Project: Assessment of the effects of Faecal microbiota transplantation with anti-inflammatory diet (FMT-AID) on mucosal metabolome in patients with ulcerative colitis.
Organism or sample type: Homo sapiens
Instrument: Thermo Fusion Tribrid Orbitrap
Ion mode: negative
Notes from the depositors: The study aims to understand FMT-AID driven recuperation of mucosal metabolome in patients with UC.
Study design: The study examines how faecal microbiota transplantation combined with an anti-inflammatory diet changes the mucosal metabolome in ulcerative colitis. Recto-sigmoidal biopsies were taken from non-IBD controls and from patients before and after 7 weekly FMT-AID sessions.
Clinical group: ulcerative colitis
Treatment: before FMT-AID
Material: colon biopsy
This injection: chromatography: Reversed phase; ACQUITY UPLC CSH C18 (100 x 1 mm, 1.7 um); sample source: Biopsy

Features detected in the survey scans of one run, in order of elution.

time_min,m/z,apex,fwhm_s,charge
12.10,136.8944,1.4e4,55,-
12.10,224.0619,1.2e4,23,-
12.10,644.8516,1.2e4,34,-
12.10,430.8603,1.1e4,62,-
12.10,250.8877,1.1e4,27,-
12.10,159.9792,9.2e3,41,-
12.13,230.9559,8.9e4,41,-
12.13,246.0751,4.5e4,21,2
12.13,270.9709,4.1e4,21,-
12.13,242.9759,3.6e4,21,-
12.13,514.8935,3.3e4,46,-
12.13,115.9180,1.5e4,39,-
12.13,218.9724,1.2e4,14,-
12.13,327.9213,1.1e4,36,-
12.13,251.0309,1.1e4,27,-
12.13,164.0716,1.1e4,128,-
12.13,396.8771,1.0e4,23,-
12.13,498.8477,9.5e3,39,-
12.13,233.0672,9.4e3,18,-
12.13,124.8944,8.8e3,14,-
12.13,336.8560,7.7e3,34,-
12.13,222.9498,7.3e3,7,-
12.16,202.9970,7.8e4,30,2
12.16,192.9934,6.6e4,25,-
12.16,267.0440,6.5e4,27,2
12.16,384.9355,3.1e4,50,-
12.16,315.1274,1.9e4,25,-
12.16,323.1248,1.1e4,18,-
12.16,638.8346,1.1e4,21,-
12.16,243.8900,1.0e4,32,-
12.16,395.9087,8.2e3,20,-
12.16,296.6170,7.4e3,12,-
12.19,152.9784,7.2e4,52,-
12.19,146.9232,6.4e4,12,-
12.19,232.9148,5.9e4,78,-
12.19,266.0362,5.2e4,25,2
12.19,254.0544,2.0e4,32,-
12.19,236.0255,1.4e4,25,-
12.19,248.0725,1.4e4,27,-
12.19,174.9606,1.3e4,44,-
12.19,266.0532,1.1e4,16,-
12.19,247.0647,9.9e3,20,-
12.19,259.0101,9.8e3,20,-
12.19,314.0554,9.8e3,30,-
12.19,264.9346,9.4e3,12,-
12.19,252.0387,9.3e3,21,-
12.19,178.9632,8.3e3,41,-
12.22,368.8897,3.3e4,60,-
12.22,320.9534,2.0e4,21,-
12.22,188.9028,1.7e4,39,-
12.22,302.8994,1.4e4,73,-
12.22,258.0205,1.3e4,25,-
12.22,184.9504,1.3e4,18,-
12.22,370.8868,1.1e4,53,-
12.22,504.8647,1.1e4,50,-
12.22,145.9416,1.0e4,103,-
12.22,334.9066,1.0e4,20,-
12.22,254.0725,9.8e3,20,-
12.22,197.9632,7.2e3,12,-
12.25,238.9318,3.8e4,60,-
12.25,185.0383,3.0e4,30,-
12.25,576.8641,2.5e4,43,-
12.25,233.0573,2.3e4,34,-
12.25,266.0180,2.0e4,28,-
12.25,262.0701,1.4e4,20,-
12.25,374.9066,1.4e4,50,-
12.25,297.0364,1.2e4,28,-
12.25,520.9105,8.0e3,21,-
12.25,169.0142,7.2e3,21,-
12.28,306.9193,3.0e4,48,-
12.28,185.9112,2.3e4,27,-
12.28,259.9338,2.3e4,41,-
12.28,284.8778,2.0e4,27,-
12.28,207.9676,1.7e4,46,-
12.28,452.9231,1.6e4,43,-
12.28,112.9989,1.5e4,50,-
12.28,222.9482,1.5e4,52,-
12.28,202.9610,1.3e4,32,-
12.28,164.9985,1.2e4,25,-
12.28,115.9232,1.1e4,30,-
12.28,162.9339,7.3e3,18,-
12.28,122.9754,7.3e3,23,-
12.31,140.9859,1.1e5,50,-
12.31,300.9023,4.2e4,73,-
12.31,228.9603,3.8e4,48,-
12.31,150.9828,2.5e4,52,-
12.31,216.9220,1.1e4,18,-
12.31,174.0020,1.0e4,34,-
12.31,323.0288,7.4e3,27,-
12.31,171.0429,7.3e3,14,-
12.34,215.9218,8.3e4,34,-
12.34,104.9537,6.5e4,80,-
12.34,306.9377,2.3e4,30,-
12.34,136.9644,2.2e4,55,-
12.34,280.9382,1.9e4,27,-
12.34,112.9877,1.2e4,52,-
12.34,339.8780,1.0e4,34,-
12.34,314.8741,1.0e4,110,-
12.34,282.0291,8.2e3,28,-
12.37,90.9940,3.9e4,27,-
12.37,234.9119,2.2e4,66,-
12.37,351.9050,1.6e4,52,-
12.37,331.8462,1.0e4,27,-
12.37,442.8940,9.8e3,34,-
12.37,289.8955,7.2e3,20,-
12.40,436.8772,1.5e4,48,-
12.40,280.1040,8.9e3,25,-
12.40,346.0560,7.9e3,28,-
12.43,257.0069,2.0e4,50,-
12.43,253.9188,1.5e4,55,-
12.43,136.8629,1.4e4,32,-
12.43,240.9288,1.3e4,53,-
12.43,213.8799,1.0e4,34,-
12.43,349.9067,9.2e3,25,-
12.43,168.9907,8.7e3,21,-
12.46,146.9232,4.2e4,43,-
12.46,121.9439,2.5e4,71,-
12.46,193.9519,2.2e4,59,-
12.46,222.9503,1.8e4,53,-
12.46,305.0182,9.3e3,52,-
12.49,119.9468,7.0e4,76,-
12.49,289.9341,1.8e4,50,-
12.49,116.9258,1.2e4,52,-
12.49,299.9243,9.3e3,50,-
12.49,235.8583,8.0e3,30,-
12.52,322.1145,2.2e4,84,-
12.52,226.9963,2.0e4,62,-
12.52,279.8667,1.2e4,52,-
12.52,462.0670,8.1e3,14,-
12.55,325.5372,1.5e4,60,-
12.55,233.8611,1.4e4,36,-
12.55,195.9533,8.9e3,39,-
12.55,131.9514,8.1e3,48,-
12.55,197.0222,7.7e3,41,-
12.58,82.9718,2.9e4,92,-
12.58,138.9801,2.7e4,69,-
12.58,317.8305,2.3e4,55,-
12.58,329.8492,1.1e4,39,-
12.58,272.9674,7.5e3,16,-
12.61,211.9180,5.5e4,53,-
12.61,136.8916,3.7e4,62,-
12.61,119.9074,3.1e4,66,-
12.61,219.9516,2.8e4,69,-
12.61,201.8892,2.4e4,43,-
12.61,135.8946,1.4e4,52,-
12.61,269.8380,1.1e4,23,-
12.61,126.8809,8.9e3,43,-
12.61,458.5794,8.7e3,25,-
12.61,229.0120,8.3e3,46,-
12.61,271.8351,8.3e3,20,-
12.63,166.9243,5.3e4,85,-
12.63,267.8481,5.1e4,57,-
12.63,177.9570,3.4e4,59,-
12.63,438.5667,3.1e4,46,-
12.63,547.9575,1.6e4,27,-
12.63,281.8544,8.5e3,50,-
12.63,142.9750,8.5e3,20,-
12.63,222.8860,7.4e3,14,-
12.66,91.0130,4.5e4,14,-
12.66,90.9946,3.3e4,11,-
12.66,165.8943,1.9e4,68,-
12.66,213.9151,1.7e4,50,-
12.66,154.8984,1.4e4,41,-
12.66,344.0404,7.7e3,12,-
12.66,136.9322,7.5e3,25,-
12.69,132.8677,7.4e4,73,-
12.69,91.0046,4.7e4,12,-
12.69,134.8647,4.2e4,73,-
12.69,221.8425,4.1e4,53,-
12.69,315.8335,3.0e4,60,-
12.69,458.0777,2.1e4,48,-
12.69,324.5294,1.6e4,50,-
12.69,281.8636,1.4e4,43,-
12.69,375.8444,7.5e3,16,-
12.72,215.8685,5.9e4,57,-
12.72,219.8454,5.8e4,59,-
12.72,207.8368,4.6e4,48,-
12.72,160.8420,3.1e4,60,-
12.72,135.9019,2.3e4,70,-
12.72,203.8863,1.5e4,50,-
12.72,121.9045,1.1e4,64,-
12.72,223.8395,7.3e3,27,-
12.75,134.8945,1.2e5,62,-
12.75,255.8222,6.5e4,44,-
12.75,92.9278,2.3e4,62,-
12.75,259.8163,2.2e4,43,-
12.75,180.8996,2.2e4,71,-
12.75,136.8630,2.1e4,23,-
12.75,209.8339,1.9e4,34,-
12.75,94.9249,1.9e4,62,-
12.75,153.8685,1.7e4,44,-
12.75,271.9295,1.7e4,66,-
12.75,155.8655,1.4e4,46,-
12.75,187.8738,1.3e4,55,-
12.75,197.8079,1.1e4,39,-
12.75,146.9829,9.6e3,60,-
12.75,476.5579,9.2e3,16,-
12.75,261.9395,8.5e3,53,-
12.75,137.8990,8.4e3,50,-
12.75,231.8806,7.5e3,43,-
12.78,205.8397,4.6e4,48,-
12.78,217.8656,4.6e4,53,-
12.78,167.8366,3.8e4,44,-
12.78,162.8390,3.0e4,59,-
12.78,134.8659,2.8e4,73,-
12.78,125.8730,1.9e4,52,-
12.78,112.9990,1.8e4,32,-
12.78,171.8318,1.4e4,16,-
12.78,189.8707,1.1e4,53,-
12.78,269.8451,1.0e4,55,-
12.78,219.8627,8.0e3,30,-
12.78,137.0355,8.0e3,21,-
12.78,176.8842,7.3e3,32,-
12.81,163.8973,4.5e4,73,-
12.81,169.8335,3.3e4,43,-
12.81,174.8871,2.1e4,69,-
12.81,170.8708,1.7e4,71,-
12.81,316.5318,1.3e4,57,-
12.81,164.8361,1.1e4,57,-
12.84,265.8511,7.5e4,57,-
12.84,127.8701,1.1e4,50,-
12.84,143.9349,9.1e3,18,-
12.84,379.0505,8.1e3,16,-
12.87,257.8193,6.0e4,46,-
12.87,171.8318,1.2e4,28,-
12.87,185.8750,1.1e4,50,-
12.87,221.8518,8.6e3,36,-
12.87,652.0815,8.5e3,36,-
12.87,223.8489,7.8e3,25,-
12.90,173.5387,4.4e4,7,-
12.90,91.0011,2.7e4,9,-
12.90,628.0704,1.7e4,73,-
12.90,195.8109,8.8e3,32,-
12.93,91.0130,4.6e4,18,-
12.93,89.0334,1.4e4,54,-
12.93,89.0253,1.2e4,41,-
12.93,174.9810,7.7e3,21,-
12.96,375.8444,7.3e3,30,-
13.02,314.0236,9.5e3,44,-
13.02,174.9605,9.5e3,52,-
13.05,489.5716,2.0e4,46,-
13.05,283.9028,7.9e3,50,-
13.05,374.9066,7.2e3,12,-
13.08,172.8679,1.2e4,69,-
13.08,90.9966,8.6e3,12,-
13.08,183.0663,7.6e3,21,-
13.11,485.5635,8.0e3,30,-
13.11,330.8993,7.6e3,23,-
13.14,116.9312,1.3e4,16,-
13.14,343.8673,9.5e3,75,-
13.14,174.0020,8.0e3,59,-
13.20,393.8498,8.5e3,52,-
13.20,246.9365,8.0e3,43,-
13.23,287.9057,7.4e3,11,-
13.26,112.9989,1.8e4,20,-
13.29,173.1183,9.2e3,39,-
13.32,90.9940,4.2e4,62,-
13.32,146.9232,2.7e4,32,-
13.38,91.0131,4.2e4,16,-
13.38,388.8740,8.5e3,13,-
13.53,96.9614,9.5e3,36,-
13.53,307.8962,7.2e3,39,-
13.68,241.8999,7.4e3,9,-
13.79,174.9604,8.9e3,14,-
13.88,91.0127,4.1e4,14,-
